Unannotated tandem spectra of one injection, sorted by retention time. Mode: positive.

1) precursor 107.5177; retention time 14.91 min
86.0068 999
93.0182 485
95.0126 436
84.0222 324

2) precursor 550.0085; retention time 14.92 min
526.9928 999
133.9712 338
527.4958 303
526.5056 181
538.4949 134
470.9861 122
527.9914 111
536.9981 105
115.9605 102
210.9224 88
443.9283 85
427.8260 70
536.5031 66
416.7920 65
513.4381 57
491.2595 54
79.0241 51
467.2460 51
151.9852 49
202.9610 49
341.9406 49
381.7333 49
471.2061 49
493.3220 49
85.0992 48
318.2643 48
486.8390 48
271.9344 46
412.2673 46
468.1891 46
523.9583 46
246.9215 45
504.8130 45
116.9555 43
394.7309 43
461.8053 43

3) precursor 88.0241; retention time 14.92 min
86.0083 999
77.9963 143

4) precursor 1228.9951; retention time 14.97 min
1229.0029 999
872.9767 260
984.9802 225
648.9321 200
1096.9647 168
204.9307 118
882.1851 100
648.8651 96
760.9465 89
1096.3937 82
404.8972 78
677.9685 78
424.9074 75
454.9288 75
964.9853 75
190.8711 71
345.1259 68
608.9134 68
611.9568 68
653.6434 68
371.9582 64
1096.8734 50
323.9144 46
557.7651 46
1097.9934 46
1124.2339 43
247.0643 39

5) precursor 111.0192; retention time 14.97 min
87.0056 999
96.0101 739
90.9475 131
99.9487 107
97.0130 72
105.0159 66
77.9999 48
106.0142 36
108.9584 34
100.9447 30

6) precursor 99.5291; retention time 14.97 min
87.0048 999
96.0103 458
90.9490 108
97.0338 41
78.0001 39
87.1156 39
86.9648 38
79.0154 30
97.9718 30

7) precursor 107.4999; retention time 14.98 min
87.0054 999
96.0083 480
86.0058 197
78.0008 161
99.9468 125
90.9472 95
95.0113 95
98.0163 95
91.9493 66

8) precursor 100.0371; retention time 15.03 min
87.0047 999
96.0105 850
97.0116 406
90.9485 384
98.0123 130
97.0275 112
88.0055 105
86.0057 61
78.0028 55
81.9394 50
84.9604 48
88.0252 37

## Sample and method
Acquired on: maXis
Run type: blank
Project: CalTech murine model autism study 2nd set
